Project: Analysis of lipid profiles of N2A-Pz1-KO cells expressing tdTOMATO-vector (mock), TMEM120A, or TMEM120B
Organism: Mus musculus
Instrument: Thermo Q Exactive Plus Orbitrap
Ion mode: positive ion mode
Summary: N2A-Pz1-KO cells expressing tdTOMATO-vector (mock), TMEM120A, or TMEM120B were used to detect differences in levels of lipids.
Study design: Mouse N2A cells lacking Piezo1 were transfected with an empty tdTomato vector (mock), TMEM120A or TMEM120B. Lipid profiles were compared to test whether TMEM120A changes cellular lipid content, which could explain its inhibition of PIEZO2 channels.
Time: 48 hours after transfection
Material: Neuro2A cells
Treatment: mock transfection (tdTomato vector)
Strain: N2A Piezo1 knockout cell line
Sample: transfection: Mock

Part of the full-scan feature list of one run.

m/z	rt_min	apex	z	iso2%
325.2707	10.70	1.0e5	-	-
303.2889	10.70	2.0e5	1	-
453.3181	10.72	8.0e4	-	-
320.3155	10.73	1.4e5	-	-
615.4545	10.74	3.6e5	2	-
576.4017	10.74	3.6e5	1	-
538.3861	10.74	2.3e5	1	-
467.4132	10.74	1.3e5	-	-
386.3252	10.75	5.1e5	1	-
606.4098	10.75	1.6e5	1	-
358.3098	10.75	1.2e5	-	-
381.2995	10.75	9.8e4	1	-
346.3319	10.75	8.2e4	-	-
594.3758	10.75	7.9e4	1	-
590.4408	10.75	7.5e4	-	-
364.3431	10.76	3.5e5	1	-
656.5299	10.76	2.3e5	1	-
340.2923	10.76	1.4e5	-	-
456.4042	10.76	7.9e4	-	-
331.2238	10.76	5.1e5	1	-
466.4097	10.76	4.5e5	-	-
403.2813	10.76	1.9e5	1	53
347.2187	10.76	1.4e5	-	-
710.4960	10.76	1.0e5	-	-
309.2786	10.76	8.5e4	-	-
381.3698	10.77	4.9e5	1	-
398.3260	10.77	2.3e5	1	39
339.2889	10.78	6.2e5	-	-
568.4928	10.78	4.9e5	-	-
308.2340	10.78	2.4e5	-	-
582.5085	10.79	3.2e5	-	-
662.4017	10.79	8.1e4	-	-
593.4414	10.80	3.4e5	-	-
307.2263	10.80	2.1e5	-	-
417.3356	10.80	2.1e5	-	-
503.3702	10.80	8.4e4	-	-
466.3287	10.81	3.6e5	1	-
402.3572	10.81	2.3e5	-	-
569.4962	10.81	2.0e5	-	-
434.3639	10.81	1.9e5	1	-
395.2553	10.81	9.4e4	-	-
439.3195	10.82	5.0e5	1	-
449.3616	10.82	2.6e5	-	-
360.2739	10.82	1.6e5	1	-
583.5119	10.82	1.3e5	-	-
526.4460	10.82	1.2e5	1	-
450.4146	10.82	7.8e4	1	-
478.4460	10.83	5.2e5	1	5
423.3867	10.83	1.1e5	-	-
462.3953	10.83	9.8e4	-	-
518.4575	10.83	7.9e4	-	-
368.4245	10.83	4.2e5	1	-
429.2971	10.83	2.1e5	1	-
504.4424	10.83	2.0e5	-	-
438.3231	10.83	1.5e5	-	-
594.4445	10.83	8.7e4	-	-
492.4616	10.84	2.7e5	1	-
457.3297	10.84	2.0e5	1	-
360.3466	10.84	9.6e4	1	-
450.3652	10.84	8.1e4	-	-
422.3832	10.85	4.7e5	-	-
556.3367	10.85	2.8e5	1	-
464.4304	10.85	1.0e5	1	-
613.5072	10.85	9.6e4	-	-
578.3186	10.85	8.7e4	-	-
564.4016	10.85	8.2e4	-	-
452.3739	10.85	7.8e4	-	-
571.4283	10.86	3.2e5	2	-
490.3263	10.86	2.7e5	-	-
704.4838	10.86	9.8e4	1	-
308.2943	10.86	8.3e4	-	-
1124.8233	10.87	9.4e4	1	-
682.5008	10.88	5.1e5	1	8
536.3612	10.88	1.1e5	-	-
612.5037	10.89	2.5e5	-	-
488.4498	10.90	1.4e5	-	-
536.4068	10.90	1.2e5	-	-
1080.7972	10.91	9.7e4	1	26
323.2942	10.91	8.6e4	-	-
518.4412	10.91	7.8e4	1	-
424.3415	10.91	7.4e4	-	-
473.4307	10.93	5.8e5	1	-
487.4464	10.93	4.3e5	-	-
549.4154	10.93	3.1e5	2	-
448.3625	10.93	2.0e5	-	-
441.3333	10.93	1.5e5	1	-
355.2837	10.94	1.1e5	-	-
464.4093	10.94	9.7e4	-	-
385.2942	10.95	7.8e4	-	-
436.3781	10.96	3.4e5	1	-
506.4564	10.96	1.1e5	-	-
323.2940	10.96	9.5e4	-	-
402.3210	10.97	3.4e5	1	-
568.4778	10.97	2.7e5	1	-
527.4024	10.97	2.5e5	2	-
554.3390	10.97	1.3e5	1	-
453.2183	10.97	1.2e5	-	-
390.3208	10.97	7.6e4	-	-
407.2765	10.98	2.6e5	1	-
386.3987	10.98	1.9e5	1	-
367.2029	10.98	1.1e5	1	-
1036.7711	10.99	1.3e5	1	23
692.4852	11.00	5.9e5	1	8
355.2989	11.00	9.5e4	-	-
664.4538	11.00	7.7e4	-	-
462.4147	11.01	1.9e5	1	-
708.5165	11.01	1.4e5	-	-
465.3353	11.01	1.1e5	1	-
540.3233	11.02	1.2e5	-	-
504.4617	11.02	9.6e4	-	-
582.3760	11.02	2.1e5	1	-
373.2109	11.02	1.0e5	-	-
374.3050	11.03	7.9e4	1	-
505.3892	11.04	2.1e5	-	-
378.3573	11.04	2.0e5	1	-
343.2030	11.04	9.9e4	-	-
335.1663	11.04	9.2e4	-	-
747.4968	11.04	7.6e4	-	-
303.2290	11.05	5.6e5	1	-
992.7447	11.05	1.7e5	1	25
627.4329	11.05	8.0e4	-	-
337.1667	11.05	7.8e4	-	-
433.3519	11.05	7.8e4	-	-
349.2107	11.06	1.9e5	1	-
524.4517	11.07	2.8e5	1	-
605.4510	11.07	1.4e5	-	-
505.8910	11.07	1.1e5	-	-
407.2140	11.08	1.0e5	-	-
708.4802	11.08	2.3e5	-	-
328.3205	11.09	4.0e5	1	-
483.3760	11.10	1.4e5	2	-
301.2926	11.10	1.2e5	-	-
319.2238	11.10	8.4e4	-	-
305.2445	11.11	3.0e5	1	-
948.7185	11.11	2.2e5	1	19
709.4836	11.11	9.3e4	-	-
750.5271	11.13	3.3e5	1	-
300.2893	11.14	2.8e5	-	-
405.2970	11.14	1.9e5	-	-
383.3149	11.14	1.0e5	1	-
574.3838	11.15	2.4e5	1	-
400.3417	11.15	2.2e5	1	-
718.5008	11.15	3.0e5	1	11
608.3916	11.15	1.7e5	1	-
353.3044	11.16	2.5e5	1	-
905.6954	11.16	1.4e5	1	-
560.3704	11.16	1.4e5	-	-
461.3628	11.16	1.2e5	-	-
408.3079	11.17	4.1e5	-	-
473.4308	11.18	6.2e5	1	6
480.4253	11.18	2.6e5	-	-
459.4150	11.18	8.6e4	1	-
361.3307	11.18	8.5e4	-	-
378.3380	11.18	7.5e4	-	-
362.3622	11.19	5.3e5	1	-
904.6920	11.19	2.5e5	-	-
348.3466	11.19	1.3e5	-	-
488.4499	11.19	1.1e5	-	-
431.3839	11.20	3.0e5	-	-
355.2603	11.20	2.2e5	-	-
383.2934	11.20	1.6e5	-	-
655.5839	11.21	3.6e5	1	-
432.3873	11.22	8.9e4	-	-
377.3366	11.22	8.7e4	-	-
329.3522	11.23	5.3e5	1	-
623.5772	11.23	1.2e5	1	-
562.3498	11.23	1.1e5	1	-
860.6658	11.25	3.0e5	1	16
371.3990	11.25	1.1e5	1	-
511.3586	11.25	8.8e4	-	-
622.5738	11.26	2.4e5	-	-
427.3388	11.26	2.2e5	1	-
405.3569	11.27	9.7e4	-	-
510.3550	11.27	2.7e5	-	-
315.3366	11.28	9.7e4	-	-
816.6396	11.33	3.7e5	1	15
455.3337	11.33	1.5e5	1	-
600.3993	11.34	2.0e5	1	-
400.4144	11.34	1.1e5	1	-
972.4717	11.34	9.4e4	1	-
375.2265	11.34	7.5e4	-	-
388.3779	11.35	2.6e5	1	-
432.3678	11.35	1.7e5	1	-
351.3227	11.35	1.5e5	-	-
567.5817	11.35	1.5e5	-	-
483.3464	11.35	1.4e5	1	-
376.3053	11.35	1.1e5	-	-
907.3488	11.35	1.1e5	1	-
399.3252	11.35	7.5e4	-	-
344.3234	11.36	5.6e5	-	-
734.4957	11.36	4.4e5	-	-
365.2832	11.36	3.5e5	-	-
360.3278	11.36	3.4e5	1	-
746.4933	11.36	1.9e5	-	-
772.5091	11.36	1.2e5	1	-
777.5828	11.36	9.5e4	-	-
688.4990	11.36	8.7e4	1	-
359.3307	11.36	8.2e4	-	-
383.3514	11.37	1.1e5	-	-
332.3155	11.37	9.7e4	-	-
